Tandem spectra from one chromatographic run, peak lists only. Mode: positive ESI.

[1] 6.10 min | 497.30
145.0860=4.7%
151.1118=5.5%
153.0909=100.0%
154.0942=10.1%
173.0595=6.7%
177.1122=27.6%
179.1064=11.2%
197.1171=43.4%
198.1204=9.7%
240.1305=4.5%
241.1433=55.9%
242.1461=10.4%
425.7337=5.2%
452.7220=5.0%

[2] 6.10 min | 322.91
113.0600=100.0%
114.0633=5.9%
115.0756=4.1%
179.0001=4.0%
208.8829=21.9%
225.0051=3.9%
226.8934=41.6%
236.8779=5.2%
237.9933=5.8%
253.8805=24.7%
254.8879=6.5%
280.8671=9.4%
281.8749=18.8%
282.8805=3.6%

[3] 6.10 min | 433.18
133.0860=77.4%
153.0910=7.8%
177.1121=19.6%
197.1173=10.3%
208.9532=8.9%
210.9501=10.6%
239.1274=9.7%
241.1431=10.8%
285.0092=11.8%
288.8494=6.3%
306.8588=9.7%
355.0691=6.4%
431.1851=8.6%
433.1831=100.0%

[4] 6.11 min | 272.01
153.0909=7.5%
185.9012=3.3%
188.9245=5.5%
191.1429=6.8%
196.9200=3.4%
209.1535=83.2%
210.1568=13.1%
213.9223=5.3%
214.1799=5.5%
214.9302=3.6%
229.2161=3.7%
237.1483=13.4%
255.1588=100.0%
256.1620=17.9%

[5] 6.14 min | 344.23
98.9846=100.0%
133.0860=7.3%
174.9921=47.3%
176.9890=10.5%
250.9999=9.4%
252.9968=5.0%

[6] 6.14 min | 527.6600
153.0910=31.7%
157.0857=33.3%
167.0702=29.9%
175.0965=18.8%
177.1122=100.0%
185.0807=25.9%
227.0905=17.5%
227.1269=18.2%
229.1065=29.5%
273.1328=14.8%
443.0302=20.1%
471.0247=37.7%
484.7357=12.5%
525.2866=19.3%

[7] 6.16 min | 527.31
153.0911=21.3%
155.0989=16.8%
157.0859=17.7%
167.0703=26.3%
171.1017=7.8%
175.0965=16.3%
177.1120=100.0%
185.0804=9.3%
221.1382=7.5%
225.1120=8.5%
227.0910=18.8%
227.1276=18.2%
229.1071=23.6%
525.2844=9.6%

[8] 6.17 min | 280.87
90.9482=2.3%
113.0602=2.6%
118.9428=20.6%
136.9532=10.1%
149.0233=23.7%
150.0268=2.2%
160.9895=51.1%
161.9919=3.1%
179.0001=100.0%
180.0026=7.8%
191.0002=2.2%
197.0106=3.0%
208.8829=3.8%
226.8934=4.4%

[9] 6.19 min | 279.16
113.0600=2.8%
118.9428=16.4%
136.9532=8.9%
149.0233=22.8%
158.9943=2.4%
160.9894=49.9%
161.9918=2.9%
176.9847=2.6%
177.0049=5.2%
179.0000=100.0%
180.0024=5.9%
197.0106=2.6%
208.8829=2.3%
226.8934=3.2%

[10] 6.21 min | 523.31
153.0909=42.3%
167.0556=11.7%
177.1123=32.2%
179.1065=13.8%
181.0860=15.0%
197.1173=25.5%
225.1120=100.0%
239.1277=18.3%
241.1434=34.6%
299.0618=28.5%
300.0617=18.9%
301.0595=36.6%
418.9965=12.6%
521.2352=60.4%

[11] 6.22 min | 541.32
153.0910=100.0%
154.0944=8.9%
177.1122=25.1%
179.1064=12.3%
197.1172=42.3%
229.1296=18.5%
241.1433=62.7%
242.1466=9.2%
281.1603=9.1%
309.1555=25.7%
394.2455=14.6%
411.2758=9.7%
457.2768=30.4%
496.2856=15.8%

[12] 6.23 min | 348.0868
55.9352=2.9%
98.9846=100.0%
113.0600=5.5%
151.9766=3.5%
171.9817=5.2%
174.9919=7.4%
176.9891=7.4%
201.9922=7.0%
217.9853=3.0%
245.9819=14.8%
249.0782=3.7%
263.9925=11.7%
305.8518=7.0%
306.8590=4.3%

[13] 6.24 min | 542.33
153.0909=100.0%
154.0943=8.4%
157.0860=51.0%
175.0964=8.3%
177.1121=69.2%
179.1065=8.4%
197.1168=38.0%
229.1295=8.3%
241.1429=62.9%
309.1561=29.1%
394.2448=7.5%
457.2768=27.5%
496.2862=16.3%
542.3304=91.9%

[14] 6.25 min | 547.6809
114.0634=57.2%
115.0651=5.5%
115.0760=4.3%
124.0812=6.6%
131.0705=5.7%
133.0860=100.0%
134.0895=10.4%
145.0859=6.9%
157.0859=7.3%
175.0758=5.8%
177.1123=24.8%
221.1382=2.3%
239.0944=5.7%
381.8024=3.3%

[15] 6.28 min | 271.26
153.0909=15.3%
188.9245=7.6%
191.1429=6.5%
194.9406=5.2%
209.1535=86.8%
210.1568=12.1%
229.2160=5.2%
229.9268=4.9%
230.9714=5.0%
237.1483=23.3%
238.1515=4.0%
255.1588=100.0%
256.1621=16.7%
271.2631=5.7%

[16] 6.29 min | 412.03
114.0633=100.0%
115.0648=3.2%
133.0860=79.6%
134.0895=6.4%
157.0860=27.4%
177.1123=17.7%
245.1379=2.1%
395.2280=3.1%

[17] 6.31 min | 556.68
157.0856=5.2%
167.0702=8.1%
171.1021=4.4%
175.0969=17.1%
177.1122=100.0%
197.1175=10.2%
221.1377=10.4%
239.1269=13.4%
239.1489=11.0%
255.1378=4.1%
257.1158=4.8%
295.1172=4.2%
329.1390=16.7%
440.7459=7.8%

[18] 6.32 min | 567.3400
163.0754=11.7%
177.1122=20.3%
179.1067=15.0%
181.0861=12.1%
181.1223=11.2%
197.1172=30.4%
225.1120=100.0%
226.1153=11.3%
239.1275=24.9%
241.1433=49.2%
242.1468=8.7%
269.1381=10.1%
369.2379=10.2%
565.2614=58.9%

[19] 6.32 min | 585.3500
169.1225=3.6%
173.0596=5.7%
175.0966=3.8%
177.1121=21.0%
179.1065=20.0%
197.1171=66.5%
198.1206=9.5%
227.2004=3.6%
239.1271=8.3%
240.1320=6.6%
241.1432=100.0%
242.1467=17.0%
285.1677=4.9%

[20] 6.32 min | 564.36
175.0755=100.0%
175.0970=11.3%
176.0791=14.6%
177.1122=73.6%
195.1015=16.1%
201.0914=13.0%
219.1018=36.2%
221.1378=9.8%
239.1276=69.1%
369.1909=17.4%
501.0161=12.5%
502.0212=13.5%
503.0125=9.8%
547.3147=24.2%

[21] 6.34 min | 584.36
169.1223=3.1%
175.0962=4.3%
177.0906=4.0%
177.1123=18.0%
179.1066=14.9%
195.1015=11.5%
197.1171=58.3%
198.1208=8.9%
227.1999=3.5%
239.1275=39.3%
240.1311=7.6%
241.1432=100.0%
242.1467=14.7%
466.7285=2.9%

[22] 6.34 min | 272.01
153.0909=22.4%
188.9244=7.6%
191.1428=6.6%
196.9200=5.5%
203.9116=5.5%
209.1535=90.4%
210.1568=14.2%
213.9224=10.1%
214.1799=8.6%
214.9302=7.0%
229.2161=5.7%
237.1483=30.5%
255.1588=100.0%
256.1620=17.2%

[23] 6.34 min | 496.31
151.1119=8.9%
153.0911=43.8%
167.0703=5.2%
177.1123=8.3%
179.1067=17.3%
195.1017=14.5%
197.1173=75.0%
198.1208=9.7%
222.0182=5.3%
239.1278=43.2%
240.1314=7.8%
241.1434=100.0%
242.1468=16.8%
248.0328=3.9%

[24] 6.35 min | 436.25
133.0860=29.1%
137.0962=7.0%
163.0754=8.7%
177.1123=6.9%
179.1065=6.9%
181.0860=18.5%
183.1016=9.6%
197.1172=13.0%
225.1121=100.0%
226.1155=14.6%
227.1280=16.3%
241.1433=12.6%
308.8078=6.7%
434.1867=16.3%

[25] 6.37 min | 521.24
149.0449=12.0%
167.0556=29.1%
177.1122=13.7%
197.1173=10.8%
239.1276=14.4%
241.1432=18.6%
281.0502=9.1%
299.0615=100.0%
300.0621=39.1%
301.0592=26.1%
344.9761=26.6%
345.9763=10.5%
359.0278=10.2%
521.2356=94.6%

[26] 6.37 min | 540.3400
151.1117=8.3%
153.0911=9.4%
177.1124=10.4%
179.1066=16.0%
195.1017=12.8%
197.1173=65.5%
198.1208=9.0%
239.1277=40.4%
240.1313=8.7%
241.1433=100.0%
242.1466=15.9%
299.0616=19.6%
300.0621=15.0%
301.0591=26.2%

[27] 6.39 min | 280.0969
57.0707=7.3%
72.9378=3.5%
90.9483=5.8%
118.9429=55.7%
136.9532=31.2%
149.0233=38.1%
150.0268=3.9%
160.9895=49.3%
177.0049=3.6%
179.0001=100.0%
180.0027=7.1%
197.0107=3.1%
208.8830=3.3%
226.8935=4.0%

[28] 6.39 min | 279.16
90.9482=2.3%
118.9428=15.6%
136.9532=8.7%
149.0233=30.1%
150.0267=3.0%
158.9941=2.4%
160.9895=47.4%
161.9919=2.6%
177.0049=5.0%
179.0000=100.0%
180.0024=6.3%
197.0107=2.9%
208.8828=2.3%
226.8934=2.7%

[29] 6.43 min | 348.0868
89.0603=4.3%
98.9847=100.0%
113.0601=10.1%
116.9950=2.5%
151.9766=3.0%
171.9817=3.5%
174.9921=8.0%
176.9890=6.9%
201.9922=5.0%
245.9819=11.2%
249.0784=3.1%
263.9925=9.5%
305.8521=4.5%
306.8593=3.3%

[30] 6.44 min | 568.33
163.0752=9.7%
177.1122=15.7%
179.1065=10.9%
181.0859=11.3%
181.1221=12.0%
197.1171=19.1%
207.1013=7.0%
225.1119=100.0%
226.1154=14.5%
227.1279=11.3%
230.1383=7.6%
241.1432=31.5%
269.1377=9.2%
566.2648=15.2%

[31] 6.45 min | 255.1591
89.0603=6.3%
98.9847=5.7%
107.0859=19.9%
109.1016=7.8%
125.0964=14.4%
133.1013=5.9%
153.0910=100.0%
154.0944=9.9%
163.1481=10.4%
191.1431=15.0%
209.1536=61.4%
210.1572=9.4%
237.1483=8.3%
255.1588=6.6%

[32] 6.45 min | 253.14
98.9846=12.8%
130.9791=14.0%
132.9583=13.9%
146.0025=10.0%
148.9896=19.7%
150.9689=16.0%
153.0910=63.4%
175.0051=25.0%
179.0000=9.1%
191.1430=13.5%
193.0158=53.6%
209.1535=100.0%
237.1483=24.5%
253.1409=35.9%

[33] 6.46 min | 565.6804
131.0704=6.2%
133.0860=100.0%
134.0893=7.4%
151.1117=6.4%
153.0911=5.5%
175.0755=6.9%
177.1122=21.4%
179.1064=11.7%
195.1015=7.0%
197.1172=22.3%
225.1117=5.0%
239.1277=25.9%
241.1433=37.7%
563.3086=11.0%

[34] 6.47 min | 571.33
167.0701=100.0%
177.1121=50.3%
183.1019=10.0%
185.0809=45.4%
225.1116=21.1%
226.1151=9.2%
227.0917=7.3%
227.1282=29.6%
229.1066=84.1%
230.1116=5.4%
230.1369=15.6%
273.1332=66.9%
317.1604=5.4%
569.3187=6.7%

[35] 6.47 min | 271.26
85.1018=4.9%
153.0909=26.7%
188.9246=8.0%
191.1428=6.5%
209.1535=93.3%
210.1568=12.8%
229.2160=7.5%
229.9268=4.8%
230.9715=5.4%
237.1483=36.3%
238.1515=6.3%
255.1588=100.0%
256.1621=16.5%
271.2629=7.6%

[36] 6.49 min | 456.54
131.0708=2.0%
133.0860=100.0%
134.0897=8.3%
157.0860=35.3%
158.0898=2.5%
177.1122=21.9%
245.1376=10.6%
420.2221=2.2%
450.1730=2.1%

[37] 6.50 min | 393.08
113.0600=100.0%
133.0860=8.4%
149.0233=86.5%
150.0265=8.1%
167.0339=7.3%
197.1174=6.6%
245.9823=5.2%
246.9854=4.5%
287.0073=7.5%
288.0068=9.2%
291.1258=4.6%
335.1301=11.8%
358.0681=13.9%
359.0665=6.5%

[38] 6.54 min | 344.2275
81.0705=2.2%
89.0603=15.7%
98.9846=100.0%
116.9951=3.1%
133.0861=5.9%
174.9922=15.3%
176.9892=3.2%

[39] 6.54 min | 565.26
175.0754=4.8%
176.0788=3.3%
177.1123=11.7%
179.1065=5.7%
195.1016=4.2%
197.1173=12.2%
223.0964=3.4%
239.1276=18.1%
240.1312=2.5%
241.1433=19.2%
369.1908=4.9%
547.3185=4.9%
563.2609=2.9%
565.2620=100.0%

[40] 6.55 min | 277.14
89.9404=2.5%
116.9474=2.6%
149.0233=100.0%
158.9738=5.9%
158.9943=9.7%
176.9847=10.5%
177.0048=23.9%
198.9085=2.8%
203.9116=2.8%
215.9110=3.6%
216.9193=10.4%
233.9218=3.9%
255.8808=3.1%
277.1408=12.5%

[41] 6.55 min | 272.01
153.0910=31.0%
188.9246=6.3%
191.1429=7.0%
209.1536=94.5%
210.1569=14.5%
213.9224=6.6%
214.1799=7.7%
214.9302=5.0%
229.2161=5.4%
229.9274=4.2%
237.1483=39.8%
238.1516=6.2%
255.1588=100.0%
256.1622=17.6%

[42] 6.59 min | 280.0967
57.0707=7.0%
72.9378=3.3%
90.9482=5.8%
118.9428=57.0%
136.9532=33.3%
149.0233=35.0%
150.0266=3.5%
160.9894=51.3%
161.9918=3.1%
177.0048=4.6%
179.0001=100.0%
180.0026=7.5%
208.8827=3.1%
226.8934=3.9%

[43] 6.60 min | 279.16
90.9482=2.3%
118.9428=15.6%
136.9532=8.9%
149.0233=28.7%
150.0267=2.7%
160.9895=47.8%
161.9919=2.7%
176.9847=2.5%
177.0049=4.9%
179.0000=100.0%
180.0024=6.2%
197.0106=2.7%
226.8934=2.3%
277.1411=2.3%

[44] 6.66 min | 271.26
113.0600=9.3%
153.0910=29.6%
188.9245=7.6%
191.1429=6.0%
209.1535=91.9%
210.1568=14.2%
229.2160=6.1%
229.9270=4.7%
230.9714=5.9%
237.1483=38.7%
238.1519=6.5%
255.1588=100.0%
256.1622=16.5%
271.2630=5.9%

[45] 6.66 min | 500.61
157.0860=100.0%
158.0898=4.3%
177.1124=74.2%
201.1127=3.8%
221.1384=7.1%
245.1389=20.5%
335.9538=5.1%
471.5313=5.2%

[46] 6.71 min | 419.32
119.0494=11.2%
133.0860=66.6%
149.0234=100.0%
167.0703=25.0%
177.1117=21.8%
225.1118=13.8%
233.0472=20.0%
239.1274=15.1%
258.0911=19.3%
288.8491=16.9%
301.1455=21.8%
306.8601=24.5%
319.1558=15.1%
417.2081=31.8%

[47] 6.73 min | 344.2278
89.0603=10.5%
98.9846=100.0%
116.9950=2.5%
133.0860=4.0%
174.9921=14.6%
176.9890=2.8%

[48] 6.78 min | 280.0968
57.0707=8.6%
72.9378=3.3%
90.9482=5.7%
118.9429=55.4%
136.9532=31.3%
149.0234=49.9%
150.0266=4.7%
160.9895=49.6%
161.9918=3.1%
177.0048=4.0%
179.0001=100.0%
180.0026=6.8%
208.8828=3.8%
226.8935=3.8%

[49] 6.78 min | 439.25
133.0860=100.0%
157.0859=12.9%
167.0703=45.6%
177.1124=32.6%
185.0807=13.6%
266.9587=16.4%
339.0884=15.6%
340.8205=24.3%
357.8231=13.4%
358.8304=17.6%
380.8047=13.0%
399.8305=14.2%
399.8773=21.8%
437.2359=36.2%

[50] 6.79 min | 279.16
90.9482=2.6%
118.9427=16.1%
136.9531=9.0%
149.0232=30.2%
150.0265=3.1%
160.9893=47.3%
161.9917=2.5%
176.9846=2.4%
177.0048=4.9%
178.9999=100.0%
180.0023=6.5%
197.0106=2.8%
208.8828=2.6%
226.8933=3.6%

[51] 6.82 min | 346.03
98.9847=100.0%
113.0601=10.6%
133.0860=8.8%
174.9922=39.0%
176.9891=15.2%
179.1064=3.4%
197.1172=11.2%
245.9819=15.9%
251.0000=5.4%
252.9970=6.0%
263.9924=10.3%
288.8493=3.4%
305.8516=6.2%
306.8590=4.5%

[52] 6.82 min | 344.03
98.9846=100.0%
106.0522=3.6%
113.0601=2.4%
114.0916=2.4%
133.0859=16.2%
174.9921=49.2%
175.0751=2.1%
176.9890=9.4%
177.1120=3.4%
250.9998=8.6%
252.9968=5.1%
327.2011=2.1%

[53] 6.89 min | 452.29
133.0860=15.9%
151.1117=7.3%
167.0703=4.3%
177.0909=4.0%
177.1123=4.7%
179.1066=14.7%
195.1017=18.4%
197.1173=77.7%
198.1206=11.0%
239.1277=45.1%
240.1311=8.8%
241.1433=100.0%
242.1466=16.1%
335.1298=9.6%

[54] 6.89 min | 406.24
113.0600=13.5%
133.0860=9.9%
149.0234=6.4%
151.1117=7.0%
177.0911=9.5%
179.1067=15.9%
195.1018=62.7%
196.1051=8.5%
197.1172=100.0%
239.1277=84.6%
240.1311=12.9%
241.1433=69.1%
259.9977=6.7%
299.0615=6.2%

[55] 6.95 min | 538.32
149.0448=9.0%
167.0557=18.1%
179.1065=14.9%
195.1017=20.5%
197.1172=62.5%
239.1277=65.9%
240.1309=11.2%
241.1432=100.0%
299.0615=77.1%
300.0621=30.2%
301.0590=19.8%
344.9760=15.2%
359.0282=8.6%
415.0365=9.5%

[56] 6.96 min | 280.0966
57.0707=7.3%
72.9378=3.4%
90.9482=5.7%
118.9429=53.2%
136.9532=32.8%
149.0233=41.2%
150.0266=4.0%
160.9895=48.6%
161.9920=2.9%
177.0050=4.0%
179.0001=100.0%
180.0025=7.6%
208.8828=3.1%
226.8934=3.8%

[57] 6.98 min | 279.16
90.9482=2.4%
118.9427=15.5%
136.9531=9.6%
149.0232=37.0%
150.0265=3.7%
158.9940=2.2%
160.9894=46.0%
161.9918=2.6%
176.9847=2.3%
177.0049=5.1%
178.9999=100.0%
180.0022=6.4%
197.0105=3.0%
226.8933=3.3%

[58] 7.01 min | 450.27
133.0859=17.6%
151.1116=6.2%
167.0703=7.2%
177.0910=6.6%
177.1123=5.5%
179.1065=13.7%
195.1016=34.5%
197.1172=76.5%
239.1276=85.8%
240.1309=14.8%
241.1432=100.0%
361.0271=7.9%
362.0262=12.6%
363.0234=6.5%

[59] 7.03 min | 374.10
106.0523=11.8%
167.0701=8.6%
268.9757=8.1%
269.9776=10.9%
270.9754=11.4%
285.0094=59.2%
286.0097=100.0%
287.0068=92.3%
288.0068=17.6%
300.0620=9.5%
301.0587=7.4%
356.0699=28.1%
357.0673=25.6%
358.0673=7.7%

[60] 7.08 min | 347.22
98.9846=100.0%
113.0600=38.2%
133.0860=10.8%
174.9921=31.0%
176.9890=21.8%
197.1172=3.5%
201.9921=3.3%
245.9818=26.6%
246.9852=3.0%
252.9966=7.3%
263.9923=18.1%
288.8489=5.7%
305.8516=8.7%
306.8593=6.6%

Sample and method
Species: Theonella swinhoei
MS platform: Q Exactive
Study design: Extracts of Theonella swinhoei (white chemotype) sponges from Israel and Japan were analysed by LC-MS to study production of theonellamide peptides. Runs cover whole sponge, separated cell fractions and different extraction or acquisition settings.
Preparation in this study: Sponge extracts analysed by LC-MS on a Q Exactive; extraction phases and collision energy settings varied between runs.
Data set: Theonella swinhoei (white chemotype)
MassIVE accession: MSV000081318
